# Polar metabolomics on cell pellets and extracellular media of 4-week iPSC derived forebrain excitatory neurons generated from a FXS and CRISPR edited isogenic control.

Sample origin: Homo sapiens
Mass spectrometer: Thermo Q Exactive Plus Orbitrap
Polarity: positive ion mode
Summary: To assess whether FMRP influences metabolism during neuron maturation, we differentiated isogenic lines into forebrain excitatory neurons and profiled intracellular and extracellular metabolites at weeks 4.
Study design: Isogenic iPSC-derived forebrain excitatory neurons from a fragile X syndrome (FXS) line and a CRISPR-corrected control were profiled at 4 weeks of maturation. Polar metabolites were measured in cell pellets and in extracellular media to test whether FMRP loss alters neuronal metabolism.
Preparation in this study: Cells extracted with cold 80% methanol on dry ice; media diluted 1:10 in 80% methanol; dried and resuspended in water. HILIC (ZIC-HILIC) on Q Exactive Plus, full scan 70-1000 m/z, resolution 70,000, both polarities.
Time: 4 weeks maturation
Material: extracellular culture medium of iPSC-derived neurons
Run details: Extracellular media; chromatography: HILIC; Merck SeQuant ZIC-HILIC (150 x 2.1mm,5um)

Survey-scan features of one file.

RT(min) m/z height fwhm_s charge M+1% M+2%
8.69 270.148 5.3e4 24 - - -
8.71 198.085 6.3e5 10 - - -
8.71 176.103 5.8e5 12 - - -
8.71 159.076 5.2e5 13 - - -
8.71 284.033 1.8e5 14 - - -
8.71 148.133 9.8e4 10 - - -
8.71 185.070 7.8e4 9 - - -
8.71 182.081 6.3e4 29 - - -
8.71 81.071 4.5e4 14 - - -
8.71 143.118 4.5e4 20 - - -
8.73 162.076 4.2e5 12 - - -
8.73 214.059 1.3e5 10 - - -
8.73 209.038 1.2e5 13 - - -
8.73 178.009 8.5e4 10 - - -
8.73 168.012 7.6e4 9 - - -
8.73 225.016 7.5e4 10 - - -
8.73 355.061 7.5e4 12 - - -
8.73 134.045 7.3e4 14 - - -
8.73 220.067 6.1e4 9 - - -
8.73 178.036 4.9e4 13 - - -
8.76 94.046 6.1e4 39 - - -
8.76 309.227 4.3e4 19 - - -
8.76 111.044 3.6e4 7 - - -
8.78 228.037 1.3e5 19 - - -
8.78 182.022 1.0e5 9 - - -
8.78 138.058 6.4e4 7 - - -
8.78 150.066 5.6e4 100 - - -
8.78 167.118 4.6e4 9 - - -
8.81 251.989 7.9e4 27 - - -
8.81 268.030 4.9e4 7 - - -
8.83 74.099 5.8e4 14 - - -
8.83 201.044 5.0e4 16 - - -
8.83 167.107 4.1e4 14 - - -
8.83 259.190 4.0e4 30 - - -
8.85 132.056 4.7e4 38 - - -
8.85 121.084 4.3e4 20 - - -
8.88 170.081 6.3e4 81 - - -
8.88 124.044 6.0e4 53 - - -
8.88 186.149 5.9e4 66 - - -
8.88 238.180 4.8e4 20 - - -
8.88 313.176 4.5e4 23 - - -
8.88 266.080 4.3e4 16 - - -
8.88 168.069 4.1e4 26 - - -
8.88 200.067 3.7e4 9 - - -
8.88 191.180 3.7e4 23 - - -
8.88 128.090 3.5e4 14 - - -
8.90 164.029 9.0e4 32 - - -
8.90 108.056 7.4e4 87 - - -
8.90 234.918 6.7e4 19 - - -
8.90 219.073 5.8e4 26 - - -
8.90 262.015 4.4e4 14 - - -
8.93 428.037 1.3e5 16 - - -
8.93 400.244 4.6e4 9 - - -
8.93 150.128 3.6e4 10 - - -
8.93 220.926 3.6e4 13 - - -
8.93 150.058 3.2e4 14 - - -
8.95 74.061 7.0e5 13 - - -
8.95 120.081 4.4e5 71 - - -
8.95 296.098 3.2e5 10 - - -
8.95 278.087 1.5e5 13 - - -
8.95 708.511 8.2e4 178 - - -
8.95 186.961 6.9e4 40 - - -
8.95 168.946 6.9e4 19 - - -
8.95 186.124 6.7e4 26 - - -
8.95 222.023 6.2e4 14 - - -
8.95 340.062 5.9e4 10 - - -
8.95 201.160 5.8e4 29 - - -
8.95 152.107 5.4e4 59 - - -
8.95 223.169 5.2e4 22 - - -
8.95 136.950 5.0e4 16 - - -
8.95 232.170 4.6e4 12 - - -
8.95 212.033 3.5e4 16 - - -
8.98 139.018 6.6e5 59 1 5 -
8.98 298.101 3.9e5 10 - - -
8.98 320.083 1.7e5 10 - - -
8.98 318.080 1.1e5 9 - - -
8.98 137.984 1.1e5 26 - - -
8.98 342.065 8.6e4 10 - - -
8.98 436.342 7.0e4 76 - - -
8.98 155.107 5.4e4 17 - - -
8.98 166.123 4.8e4 17 - - -
8.98 187.144 4.7e4 25 - - -
8.98 71.069 4.5e4 19 - - -
8.98 212.106 4.4e4 22 - - -
8.98 241.180 3.8e4 10 - - -
8.98 197.009 3.7e4 17 - - -
9.00 240.033 8.6e4 22 - - -
9.00 119.086 8.0e4 72 - - -
9.00 188.128 7.5e4 49 - - -
9.00 234.185 6.0e4 49 - - -
9.00 215.158 5.5e4 26 - - -
9.00 206.067 5.4e4 71 - - -
9.00 165.071 5.2e4 39 - - -
9.00 221.074 4.5e4 30 - - -
9.00 105.074 4.4e4 12 - - -
9.00 253.984 3.9e4 14 - - -
9.02 212.043 2.4e5 10 - - -
9.02 120.973 1.4e5 17 - - -
9.02 216.015 1.0e5 30 - - -
9.02 342.016 9.2e4 14 - - -
9.02 202.922 8.2e4 19 - - -
9.02 218.039 7.9e4 23 - - -
9.02 237.996 5.3e4 10 - - -
9.02 234.025 4.9e4 6 - - -
9.02 164.930 4.4e4 13 - - -
9.02 162.929 3.8e4 10 - - -
9.05 298.053 3.1e5 19 - - -
9.05 236.164 6.4e4 39 - - -
9.07 144.928 2.7e5 23 - - -
9.10 320.035 1.6e5 19 - - -
9.10 122.007 1.4e5 26 - - -
9.10 186.944 1.2e5 23 - - -
9.10 141.051 7.2e4 48 - - -
9.10 257.978 6.2e4 13 - - -
9.10 203.956 5.2e4 14 - - -
9.10 163.033 4.7e4 7 - - -
9.10 150.091 3.9e4 9 - - -
9.10 145.934 3.6e4 14 - - -
9.10 205.086 3.3e4 10 - - -
9.12 192.033 3.6e5 23 - - -
9.14 235.996 1.9e5 13 - - -
9.14 200.128 4.7e4 26 - - -
9.14 146.060 3.9e4 12 - - -
9.14 107.071 3.5e4 10 - - -
9.17 452.021 7.6e4 6 - - -
9.17 111.068 7.4e4 16 - - -
9.17 260.983 7.2e4 6 - - -
9.17 220.007 6.6e4 6 - - -
9.17 81.070 6.2e4 16 - - -
9.17 400.244 6.0e4 36 - - -
9.17 120.102 4.7e4 43 - - -
9.17 185.184 4.6e4 52 - - -
9.17 165.077 4.5e4 10 - - -
9.17 167.107 4.3e4 20 - - -
9.17 252.048 4.1e4 10 - - -
9.17 181.108 3.9e4 9 - - -
9.17 97.065 3.4e4 7 - - -
9.17 194.154 3.3e4 13 - - -
9.19 286.310 4.9e4 10 - - -
9.19 172.112 4.4e4 14 - - -
9.19 270.148 4.2e4 10 - - -
9.22 280.040 3.7e5 27 - - -
9.22 146.027 1.2e5 27 - - -
9.22 156.085 1.1e5 49 - - -
9.22 581.129 6.2e4 12 - - -
9.22 345.089 6.1e4 16 - - -
9.22 234.054 5.2e4 16 - - -
9.24 671.063 1.7e5 22 - - -
9.24 76.040 4.6e4 22 - - -
9.24 191.093 4.5e4 14 - - -
9.24 160.116 4.3e4 12 - - -
9.24 115.070 4.1e4 48 - - -
9.24 133.076 4.0e4 19 - - -
9.24 101.035 3.6e4 27 - - -
9.26 323.108 4.8e5 13 1 13 -
9.26 254.988 3.8e5 29 - - -
9.26 235.092 1.5e5 12 - - -
9.26 284.995 1.2e5 13 - - -
9.26 474.070 7.3e4 17 - - -
9.26 315.050 6.5e4 27 - - -
9.26 299.072 6.4e4 13 - - -
9.26 87.045 5.0e4 10 - - -
9.26 137.065 4.7e4 20 - - -
9.26 188.092 4.5e4 26 - - -
9.26 121.084 4.4e4 22 - - -
9.26 286.238 4.4e4 22 - - -
9.26 212.165 4.0e4 13 - - -
9.26 234.149 4.0e4 22 - - -
9.26 326.280 2.9e4 12 - - -
9.29 263.013 3.6e5 12 - - -
9.29 249.045 3.4e5 12 - - -
9.29 111.069 1.2e5 24 - - -
9.29 202.108 6.4e4 68 - - -
9.29 110.068 6.4e4 9 - - -
9.29 105.074 6.3e4 19 - - -
9.29 627.086 6.0e4 20 - - -
9.29 278.987 5.8e4 7 - - -
9.29 887.085 5.4e4 17 - - -
9.29 457.043 5.0e4 10 - - -
9.29 200.237 4.4e4 22 - - -
9.29 206.190 4.0e4 17 - - -
9.31 449.021 1.6e5 23 - - -
9.31 271.027 9.6e4 12 - - -
9.31 179.030 5.8e4 27 - - -
9.31 158.077 3.9e4 10 - - -
9.34 241.986 9.9e4 11 - - -
9.34 413.060 6.7e4 16 - - -
9.34 258.046 6.5e4 29 - - -
9.34 164.093 5.7e4 59 - - -
9.34 687.036 4.9e4 16 - - -
9.34 96.064 4.8e4 24 - - -
9.34 241.018 4.3e4 16 - - -
9.36 156.070 2.8e5 37 - - -
9.36 122.081 2.5e5 42 - - -
9.36 164.008 2.3e5 16 - - -
9.36 412.064 1.3e5 22 - - -
9.36 456.042 1.1e5 23 - - -
9.36 434.046 1.0e5 26 - - -
9.36 388.181 9.9e4 43 - - -
9.36 274.023 7.0e4 29 - - -
